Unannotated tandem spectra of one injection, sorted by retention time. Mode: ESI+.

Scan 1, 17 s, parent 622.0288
TALL [> 50 %]: 622.030
MEDIUM [15–50 %]: 540.003
SHORT [≤ 15 %]: 212.918 228.911 245.937 247.937 250.917 267.939 274.933 287.950 289.943 291.936 309.954 331.955 413.982 475.992 477.984 558.020

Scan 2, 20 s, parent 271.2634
TALL [> 50 %]: 271.267
MEDIUM [15–50 %]: 97.104 103.077 184.032
SHORT [≤ 15 %]: 85.090 85.106 118.095 139.001 160.965 170.943 191.089 198.972 202.967 229.044 235.139 243.009 250.012 255.205

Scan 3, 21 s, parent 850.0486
TALL [> 50 %]: 808.000
MEDIUM [15–50 %]: 809.003 850.043
SHORT [≤ 15 %]: 83.021 106.027 225.929 229.918 236.960 245.006 245.937 246.927 256.987 339.942 366.757 655.979 675.966 728.717 807.921

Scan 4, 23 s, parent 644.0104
TALL [> 50 %]: 644.013
MEDIUM [15–50 %]: 107.968 118.084 312.826 344.215 369.002 410.104 452.882 526.090
SHORT [≤ 15 %]: 156.906 250.876 262.863 323.230 330.919 364.733 392.066 395.862 602.169

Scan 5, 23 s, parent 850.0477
TALL [> 50 %]: 808.002
MEDIUM [15–50 %]: 809.015 850.043
SHORT [≤ 15 %]: 143.056 152.998 226.989 227.922 232.915 237.966 264.204 299.928 319.948 359.952 424.841 632.792 650.978 675.981 807.916

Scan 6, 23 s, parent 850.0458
TALL [> 50 %]: 808.007
MEDIUM [15–50 %]: 227.925 229.276 319.931 511.721 808.992 809.036 850.053
SHORT [≤ 15 %]: 173.988 257.943 340.919 342.981 461.697 508.973 543.954 556.879 656.725 675.968

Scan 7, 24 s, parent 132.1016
TALL [> 50 %]: 86.097 132.100
SHORT [≤ 15 %]: 84.961 87.103

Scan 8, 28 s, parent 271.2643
TALL [> 50 %]: 271.263
SHORT [≤ 15 %]: 81.070 83.049 84.957 113.068 118.093 135.117 139.869 159.979 189.045 189.148 191.057 209.970 210.972 211.959 212.963 214.021 229.215

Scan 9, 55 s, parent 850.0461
TALL [> 50 %]: 808.007
MEDIUM [15–50 %]: 175.987 304.918 320.921 373.738 433.826 501.074 528.744 695.992 733.479 804.283 809.008 850.035
SHORT [≤ 15 %]: 238.957 411.938 470.341 484.199 562.469

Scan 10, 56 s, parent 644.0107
TALL [> 50 %]: 644.013
MEDIUM [15–50 %]: 505.322 626.251
SHORT [≤ 15 %]: 302.325 331.924 349.097 374.930 400.814 482.908 490.397 497.909 498.802 500.344 503.924 537.131 571.239 597.514 620.201

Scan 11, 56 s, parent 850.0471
TALL [> 50 %]: 808.002
MEDIUM [15–50 %]: 675.978 809.015 810.013 850.059
SHORT [≤ 15 %]: 185.948 255.994 339.964 360.929 403.010 641.805 653.807 654.660 686.968 695.450 696.322 701.137 755.440

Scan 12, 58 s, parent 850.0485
TALL [> 50 %]: 808.001
MEDIUM [15–50 %]: 505.395 808.998 850.040
SHORT [≤ 15 %]: 146.023 171.017 175.036 175.997 212.913 349.940 542.858 576.007 584.941 620.870 688.890 691.712 694.012 696.983

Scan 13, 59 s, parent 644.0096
TALL [> 50 %]: 644.012
MEDIUM [15–50 %]: 378.298 514.967 517.855
SHORT [≤ 15 %]: 116.026 166.009 226.845 263.851 291.871 319.194 345.189 387.228 405.030 507.889 508.870 527.162 551.120 600.854

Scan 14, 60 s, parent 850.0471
TALL [> 50 %]: 808.006
MEDIUM [15–50 %]: 850.052
SHORT [≤ 15 %]: 149.946 198.921 246.917 260.911 266.931 327.999 431.949 460.994 527.496 570.842 584.986 652.496 704.584 808.935 809.027 821.663

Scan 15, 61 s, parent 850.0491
TALL [> 50 %]: 807.995
MEDIUM [15–50 %]: 427.508 480.497 501.871 566.938 683.267 713.140 809.000 850.049
SHORT [≤ 15 %]: 267.010 436.940 471.970 518.092 624.061 642.042 677.887 721.594 810.008

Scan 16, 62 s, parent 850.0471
TALL [> 50 %]: 808.000
SHORT [≤ 15 %]: 83.022 174.920 253.979 319.931 342.919 362.381 382.951 401.243 459.112 462.952 563.922 616.440 622.967 626.823 644.917 655.982 809.004

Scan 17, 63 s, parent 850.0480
TALL [> 50 %]: 807.997
MEDIUM [15–50 %]: 182.973 245.935 247.011 359.085 565.782 676.000 697.034
SHORT [≤ 15 %]: 175.995 183.949 270.820 289.967 332.191 428.920 437.980 472.793 694.006 769.224

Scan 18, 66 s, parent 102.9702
TALL [> 50 %]: 84.959
MEDIUM [15–50 %]: 84.079 87.004 102.972
SHORT [≤ 15 %]: 85.030

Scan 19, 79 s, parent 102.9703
TALL [> 50 %]: 84.959
MEDIUM [15–50 %]: 102.969
SHORT [≤ 15 %]: 76.138 86.452 99.531 101.077

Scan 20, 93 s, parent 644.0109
TALL [> 50 %]: 644.016
MEDIUM [15–50 %]: 443.937 517.816
SHORT [≤ 15 %]: 80.949 154.048 175.037 249.017 277.942 311.257 377.089 421.168 429.870 525.256 549.322 557.096 584.838 586.893 616.214

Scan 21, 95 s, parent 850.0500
TALL [> 50 %]: 807.993
MEDIUM [15–50 %]: 120.003 143.057 216.951 236.965 272.997 329.986 450.381 714.957 808.994 850.045
SHORT [≤ 15 %]: 182.966 225.927 233.904 248.914 278.932 593.759 617.127

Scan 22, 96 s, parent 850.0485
TALL [> 50 %]: 808.015
MEDIUM [15–50 %]: 242.896 245.946 391.951 550.649 564.007
SHORT [≤ 15 %]: 164.959 227.923 228.905 230.870 283.164 321.827 543.914 563.960 604.854 623.681 688.463 702.728

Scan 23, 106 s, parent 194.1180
TALL [> 50 %]: 194.120
SHORT [≤ 15 %]: 106.993 107.050 124.081 125.070 127.000 128.948 128.988 136.046 138.065 146.996 148.987 154.100 161.093 169.959 170.944 170.972 175.034

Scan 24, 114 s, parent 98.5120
TALL [> 50 %]: 87.005 96.009
MEDIUM [15–50 %]: 77.999
SHORT [≤ 15 %]: 79.982 85.023 86.007 87.029 88.018

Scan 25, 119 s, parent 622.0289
TALL [> 50 %]: 622.029
SHORT [≤ 15 %]: 186.963 209.934 227.925 246.922 248.910 254.926 269.937 274.940 289.944 294.948 331.950 393.964 411.978 415.978 477.994 540.006 558.021

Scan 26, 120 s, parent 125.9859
TALL [> 50 %]: 84.961
SHORT [≤ 15 %]: 83.051 84.939 95.974 102.946 102.971 118.031

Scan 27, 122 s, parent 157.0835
TALL [> 50 %]: 157.085
SHORT [≤ 15 %]: 95.013 99.044 100.946 110.073 113.951 116.974 119.950 121.100 125.988 139.112

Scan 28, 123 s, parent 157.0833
TALL [> 50 %]: 157.082
SHORT [≤ 15 %]: 97.063 101.032 106.995 112.992 114.967 124.994 130.065 138.010 147.067

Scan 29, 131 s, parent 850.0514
TALL [> 50 %]: 808.000
MEDIUM [15–50 %]: 246.922 388.837 398.955 420.767 421.932 451.943 456.198 468.836 546.965 623.044 712.820 808.055 808.998 847.283 850.055
SHORT [≤ 15 %]: 297.927 679.263

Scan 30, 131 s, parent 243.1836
TALL [> 50 %]: 243.186
MEDIUM [15–50 %]: 123.119 141.961 193.140 202.107
SHORT [≤ 15 %]: 81.069 114.089 114.962 126.054 152.075 159.965 162.073 175.035 177.975 191.124 194.145 211.097 215.151

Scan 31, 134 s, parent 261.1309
TALL [> 50 %]: 261.129
SHORT [≤ 15 %]: 83.022 123.118 133.985 134.990 135.945 157.074 157.975 158.033 159.970 174.974 194.994 205.016 212.976 218.078 232.115 245.239 248.129

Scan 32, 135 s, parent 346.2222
TALL [> 50 %]: 346.221
MEDIUM [15–50 %]: 102.091
SHORT [≤ 15 %]: 213.004 214.950 219.029 231.966 245.045 257.947 259.018 274.015 285.276 286.279 288.115 292.142 300.870 304.972 306.827 344.267

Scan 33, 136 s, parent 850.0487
TALL [> 50 %]: 807.994
MEDIUM [15–50 %]: 232.926 570.871 675.978 737.969 810.028
SHORT [≤ 15 %]: 193.998 227.919 246.055 299.931 306.020 328.964 390.870 543.961 565.005 715.260 770.377 772.845

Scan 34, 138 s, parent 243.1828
TALL [> 50 %]: 243.182
MEDIUM [15–50 %]: 102.091 123.116
SHORT [≤ 15 %]: 81.072 84.078 122.981 128.104 129.111 130.979 141.957 157.010 159.971 165.004 185.986 193.138 203.052 219.054 227.179

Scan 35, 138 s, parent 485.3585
TALL [> 50 %]: 485.357
MEDIUM [15–50 %]: 102.090
SHORT [≤ 15 %]: 95.009 128.108 187.058 266.968 290.006 295.209 338.997 339.229 345.923 347.189 370.940 381.252 405.024 436.957 469.215 483.316

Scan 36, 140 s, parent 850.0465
TALL [> 50 %]: 808.006
MEDIUM [15–50 %]: 203.109 356.815 358.935 391.931 543.966 650.333 675.991 782.461 809.002 810.009
SHORT [≤ 15 %]: 143.062 313.102 350.952 357.953 370.877 381.849 638.900

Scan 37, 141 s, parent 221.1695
TALL [> 50 %]: 221.169
MEDIUM [15–50 %]: 102.091
SHORT [≤ 15 %]: 81.070 100.989 123.113 130.997 133.000 143.997 145.020 147.000 157.976 165.991 168.980 170.038 176.008 188.109 203.096 209.984

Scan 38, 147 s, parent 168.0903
TALL [> 50 %]: 84.959 168.093
MEDIUM [15–50 %]: 85.962 99.079 109.066 118.094 121.054 123.078 125.985 132.110 133.103 144.000 148.043 150.121 150.938
SHORT [≤ 15 %]: 111.081 146.956 166.047

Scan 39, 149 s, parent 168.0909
TALL [> 50 %]: 168.089
MEDIUM [15–50 %]: 84.961 121.051 141.066 150.119 165.045
SHORT [≤ 15 %]: 94.037 103.041 112.048 115.007 117.093 118.096 125.988 143.996 147.067 149.024 151.080 153.089

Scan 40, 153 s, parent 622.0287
TALL [> 50 %]: 622.032
SHORT [≤ 15 %]: 114.951 226.039 246.931 258.266 285.951 306.846 311.944 353.957 393.969 415.971 437.510 496.975 503.153 514.522 540.001 558.016 584.983

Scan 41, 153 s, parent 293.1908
TALL [> 50 %]: 193.139 202.107 293.193
MEDIUM [15–50 %]: 102.091 123.117 145.050 233.073 251.080 252.082
SHORT [≤ 15 %]: 85.058 134.997 136.941 147.000 171.098 183.034 183.101 205.075 234.153

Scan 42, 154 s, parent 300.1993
TALL [> 50 %]: 193.140
MEDIUM [15–50 %]: 97.104 102.091 121.992 123.118 159.062 160.961 189.051 200.004 216.918 239.007 250.154 275.264 283.913 300.196
SHORT [≤ 15 %]: 95.087 245.015 247.981

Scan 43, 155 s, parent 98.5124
TALL [> 50 %]: 96.010
MEDIUM [15–50 %]: 87.004
SHORT [≤ 15 %]: 77.996 86.008

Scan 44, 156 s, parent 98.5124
TALL [> 50 %]: 87.004
MEDIUM [15–50 %]: 77.998 96.009
SHORT [≤ 15 %]: 79.018 96.033

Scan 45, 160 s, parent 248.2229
TALL [> 50 %]: 106.087
SHORT [≤ 15 %]: 88.077 115.089 123.119 143.006 161.011 163.111 164.010 175.034 183.016 203.044 207.952 212.959 220.172 223.186 224.019 229.082 248.220

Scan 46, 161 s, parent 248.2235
TALL [> 50 %]: 106.086 248.223
SHORT [≤ 15 %]: 105.936 116.984 143.974 163.004 165.008 185.968 194.003 198.014 202.122 205.954 206.008 207.114 211.154 219.019 221.048 226.953

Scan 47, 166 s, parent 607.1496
TALL [> 50 %]: 301.072
MEDIUM [15–50 %]: 302.074 604.292
SHORT [≤ 15 %]: 190.119 197.128 239.055 262.129 278.980 303.079 317.037 329.071 335.043 371.065 410.966 446.928 496.471 503.160 535.018

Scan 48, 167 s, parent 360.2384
TALL [> 50 %]: 301.074
MEDIUM [15–50 %]: 323.058 360.239
SHORT [≤ 15 %]: 81.068 102.090 125.122 128.105 177.022 226.033 235.035 243.035 274.924 298.071 302.075 317.046 335.049 337.203 340.224

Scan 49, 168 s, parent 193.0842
TALL [> 50 %]: 138.066 150.092 193.085
MEDIUM [15–50 %]: 93.050 99.008 133.931 135.044 143.031 150.009 150.900 150.937 152.959 156.045 164.978 170.014 175.102 177.092

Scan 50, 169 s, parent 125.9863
TALL [> 50 %]: 84.959
MEDIUM [15–50 %]: 84.021 88.022 96.998 102.968
SHORT [≤ 15 %]: 86.973 97.989 104.942 110.976

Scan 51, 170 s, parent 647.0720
TALL [> 50 %]: 279.087 368.984 611.108
MEDIUM [15–50 %]: 156.008 196.024 204.042 224.110 301.071 302.071 335.045 367.197 371.069 386.996 425.003 461.038 504.350 545.015 629.013

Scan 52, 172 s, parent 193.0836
TALL [> 50 %]: 193.085
MEDIUM [15–50 %]: 81.017 107.072 122.963 131.003 132.005 138.069 148.991 151.019 151.072 151.942 153.053 160.055 164.983 169.017 174.993 177.097 184.027

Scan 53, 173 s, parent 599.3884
TALL [> 50 %]: 599.392
MEDIUM [15–50 %]: 102.092 216.121
SHORT [≤ 15 %]: 159.062 166.160 176.091 190.910 202.117 221.912 260.060 284.039 301.074 302.185 303.082 315.857 511.096 529.033 561.223

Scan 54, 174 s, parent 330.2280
TALL [> 50 %]: 330.223
MEDIUM [15–50 %]: 116.105 208.061 226.076 227.070 241.025 241.081 260.067 271.117 271.261 285.281 311.082
SHORT [≤ 15 %]: 84.047 96.091 121.078 123.041 201.924 272.265

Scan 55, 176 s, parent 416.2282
TALL [> 50 %]: 202.109 416.229
MEDIUM [15–50 %]: 140.002
SHORT [≤ 15 %]: 144.037 167.082 176.004 183.033 222.968 284.144 285.122 313.201 319.193 332.982 358.132 369.206 369.971 373.241 414.045

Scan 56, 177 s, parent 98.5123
TALL [> 50 %]: 87.004 96.009
MEDIUM [15–50 %]: 88.004 88.023
SHORT [≤ 15 %]: 76.018 77.999 81.072

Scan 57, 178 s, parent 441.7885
TALL [> 50 %]: 441.790
MEDIUM [15–50 %]: 85.065 159.061 197.140 215.035 252.126 257.013 334.728 335.747 362.423 383.999
SHORT [≤ 15 %]: 230.920 244.917 322.012 326.976 331.226 335.223 381.252

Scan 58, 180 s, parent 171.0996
TALL [> 50 %]: 171.101
MEDIUM [15–50 %]: 153.091
SHORT [≤ 15 %]: 83.088 95.085 96.054 100.077 100.990 109.105 111.081 125.096 128.988 129.933 133.015 135.115 146.993 151.080 152.104 167.025

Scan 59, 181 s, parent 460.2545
TALL [> 50 %]: 216.119 460.250
MEDIUM [15–50 %]: 159.065 217.124 246.134 379.222
SHORT [≤ 15 %]: 115.037 175.988 180.945 247.134 322.056 328.952 335.968 369.065 390.961 404.851 443.074 446.056

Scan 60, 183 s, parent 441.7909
TALL [> 50 %]: 441.788
MEDIUM [15–50 %]: 102.093 285.180
SHORT [≤ 15 %]: 113.100 146.056 201.016 213.049 226.932 228.122 248.136 248.870 287.984 317.953 335.218 339.001 400.250 412.303 423.709

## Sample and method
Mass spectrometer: maXis 4G
Run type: blank
Project: Nobel twin study blood plasma
